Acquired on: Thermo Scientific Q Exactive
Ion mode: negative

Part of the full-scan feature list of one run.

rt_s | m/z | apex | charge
169 | 175.024 | 5.0e5 | -
169 | 145.050 | 4.5e5 | -
169 | 459.201 | 3.8e5 | -
169 | 171.056 | 3.5e5 | -
169 | 85.029 | 3.2e5 | -
169 | 298.156 | 2.3e5 | -
169 | 219.102 | 1.1e5 | -
170 | 803.493 | 7.2e5 | 1
170 | 129.092 | 5.5e5 | -
170 | 473.546 | 4.3e5 | -
170 | 133.065 | 3.9e5 | -
170 | 795.516 | 3.5e5 | -
170 | 381.192 | 3.2e5 | -
170 | 542.315 | 2.8e5 | -
170 | 153.981 | 2.8e5 | -
170 | 391.541 | 2.7e5 | -
170 | 102.027 | 2.4e5 | -
170 | 255.044 | 2.2e5 | -
170 | 358.143 | 2.0e5 | -
170 | 165.055 | 1.1e5 | -
170 | 163.040 | 8.1e4 | -
170 | 174.059 | 5.7e5 | -
170 | 533.217 | 3.6e5 | -
170 | 260.034 | 2.6e5 | -
170 | 258.991 | 2.1e5 | -
170 | 185.027 | 1.9e5 | -
170 | 374.299 | 1.9e5 | -
170 | 531.298 | 1.9e5 | -
170 | 561.379 | 1.2e5 | -
170 | 80.965 | 1.1e5 | -
170 | 265.074 | 5.7e5 | -
170 | 478.226 | 5.7e5 | -
170 | 466.308 | 3.0e5 | -
170 | 447.062 | 2.8e5 | -
170 | 887.420 | 2.4e5 | -
170 | 228.204 | 2.4e5 | -
170 | 116.050 | 2.3e5 | -
170 | 775.543 | 2.3e5 | -
170 | 951.532 | 2.0e5 | -
170 | 110.938 | 1.8e5 | -
170 | 111.013 | 1.8e5 | -
170 | 377.282 | 1.7e5 | -
171 | 490.263 | 4.9e5 | -
171 | 668.350 | 4.5e5 | 2
171 | 462.231 | 4.3e5 | -
171 | 472.891 | 3.8e5 | -
171 | 462.352 | 3.4e5 | -
171 | 492.278 | 2.9e5 | -
171 | 464.246 | 2.8e5 | -
171 | 585.327 | 2.3e5 | -
171 | 435.323 | 2.3e5 | -
171 | 435.238 | 2.2e5 | -
171 | 361.042 | 2.1e5 | -
171 | 97.029 | 2.1e5 | -
171 | 875.953 | 2.0e5 | -
171 | 493.121 | 2.0e5 | -
171 | 181.017 | 1.9e5 | -
171 | 458.188 | 1.8e5 | -
171 | 158.959 | 9.1e4 | -
171 | 460.216 | 2.9e5 | -
171 | 448.216 | 2.7e5 | -
171 | 436.291 | 2.3e5 | -
171 | 314.975 | 1.9e5 | -
171 | 270.007 | 1.1e5 | -
171 | 90.019 | 6.4e5 | -
171 | 137.986 | 3.8e5 | -
171 | 269.212 | 2.4e5 | -
171 | 640.403 | 2.3e5 | -
171 | 385.178 | 1.8e5 | -
171 | 283.414 | 9.0e4 | -
171 | 299.259 | 5.5e5 | -
171 | 373.296 | 4.9e5 | -
171 | 811.531 | 4.1e5 | -
171 | 136.040 | 2.4e5 | -
171 | 949.519 | 2.1e5 | -
171 | 246.007 | 1.9e5 | -
171 | 274.002 | 1.8e5 | -
171 | 887.517 | 1.5e5 | -
171 | 948.507 | 8.9e4 | -
171 | 191.107 | 8.1e4 | -
172 | 417.057 | 5.5e5 | -
172 | 429.195 | 3.8e5 | -
172 | 669.355 | 3.2e5 | -
172 | 100.004 | 2.4e5 | -
172 | 419.243 | 2.0e5 | -
172 | 472.896 | 1.8e5 | -
172 | 409.223 | 1.8e5 | -
172 | 315.174 | 1.7e5 | -
172 | 875.451 | 1.7e5 | -
172 | 391.544 | 1.5e5 | -
172 | 889.533 | 8.6e4 | -
172 | 417.601 | 7.0e5 | -
172 | 227.128 | 3.3e5 | -
172 | 445.317 | 3.1e5 | -
172 | 149.060 | 2.3e5 | -
172 | 127.040 | 2.2e5 | -
172 | 365.196 | 1.9e5 | -
172 | 926.472 | 1.9e5 | 1
172 | 532.367 | 1.7e5 | -
172 | 209.118 | 1.7e5 | -
172 | 170.996 | 1.6e5 | -
172 | 304.236 | 1.3e5 | -
172 | 269.139 | 1.1e5 | -
172 | 149.009 | 4.7e5 | -
172 | 513.908 | 4.6e5 | 1
172 | 626.387 | 4.4e5 | 1
172 | 119.976 | 3.1e5 | -
172 | 162.056 | 2.8e5 | -
172 | 640.904 | 2.3e5 | -
172 | 122.975 | 2.2e5 | -
172 | 230.996 | 2.0e5 | -
172 | 187.097 | 1.7e5 | -
172 | 457.227 | 1.7e5 | -
172 | 243.992 | 1.6e5 | -
172 | 373.034 | 1.2e5 | -
173 | 514.649 | 3.8e5 | -
173 | 186.103 | 3.7e5 | -
173 | 288.018 | 2.5e5 | -
173 | 255.361 | 2.3e5 | -
173 | 173.118 | 1.9e5 | -
173 | 270.617 | 1.5e5 | -
173 | 365.341 | 1.5e5 | -
173 | 485.247 | 2.2e5 | -
173 | 281.139 | 1.5e5 | -
173 | 149.009 | 6.1e5 | -
173 | 166.040 | 5.8e5 | -
173 | 626.888 | 2.7e5 | 2
173 | 474.255 | 2.4e5 | 2
173 | 807.499 | 1.9e5 | -
173 | 83.013 | 1.7e5 | -
173 | 271.227 | 1.6e5 | -
173 | 343.131 | 1.6e5 | -
173 | 185.012 | 1.5e5 | -
173 | 155.071 | 1.4e5 | -
173 | 300.986 | 1.4e5 | -
173 | 112.985 | 1.3e5 | -
173 | 515.664 | 1.3e5 | -
174 | 835.531 | 4.7e5 | -
174 | 226.061 | 3.3e5 | -
174 | 431.337 | 3.0e5 | -
174 | 209.045 | 2.3e5 | -
174 | 812.534 | 1.9e5 | -
174 | 255.009 | 1.7e5 | -
174 | 352.212 | 1.7e5 | -
174 | 475.765 | 1.7e5 | -
174 | 704.295 | 1.6e5 | -
174 | 194.905 | 1.5e5 | -
174 | 340.184 | 1.4e5 | -
174 | 782.497 | 1.4e5 | 1
174 | 287.222 | 1.3e5 | -
174 | 127.076 | 1.0e5 | -
174 | 323.186 | 9.8e4 | -
174 | 443.265 | 9.6e4 | -
174 | 513.918 | 2.3e5 | -
174 | 131.071 | 1.5e5 | -
174 | 396.347 | 1.2e5 | -
174 | 501.213 | 1.1e5 | -
174 | 111.013 | 1.1e5 | -
174 | 199.097 | 1.0e5 | -
174 | 260.104 | 3.1e5 | -
174 | 808.509 | 1.6e5 | -
174 | 185.118 | 1.4e5 | -
174 | 239.128 | 7.8e4 | -
175 | 199.170 | 2.2e5 | -
175 | 911.560 | 1.6e5 | -
175 | 255.104 | 1.5e5 | -
175 | 163.076 | 1.3e5 | -
175 | 329.248 | 1.3e5 | -
175 | 287.150 | 1.2e5 | -
175 | 221.154 | 1.1e5 | -
175 | 483.233 | 1.1e5 | -
175 | 243.171 | 2.4e5 | -
175 | 448.240 | 1.9e5 | 2
175 | 301.060 | 1.6e5 | -
175 | 464.246 | 1.6e5 | -
175 | 273.134 | 1.4e5 | -
175 | 447.295 | 1.3e5 | -
175 | 225.113 | 1.3e5 | -
175 | 871.533 | 1.1e5 | -
175 | 193.123 | 1.1e5 | -
175 | 242.038 | 1.0e5 | -
175 | 301.217 | 9.6e4 | -
175 | 301.005 | 9.5e4 | -
175 | 409.272 | 6.7e5 | 1
175 | 467.314 | 6.6e5 | 1
175 | 883.532 | 5.8e5 | 1
175 | 421.155 | 3.5e5 | -
175 | 909.547 | 3.5e5 | 1
175 | 806.496 | 3.1e5 | -
175 | 151.040 | 2.8e5 | -
175 | 475.264 | 2.4e5 | -
175 | 479.373 | 1.8e5 | -
175 | 338.011 | 1.7e5 | -
175 | 489.213 | 1.4e5 | -
175 | 221.104 | 1.0e5 | -
175 | 249.149 | 9.6e4 | -
175 | 253.144 | 9.3e4 | -
175 | 253.086 | 8.3e4 | -
175 | 433.010 | 8.1e4 | -
175 | 245.154 | 7.9e4 | -
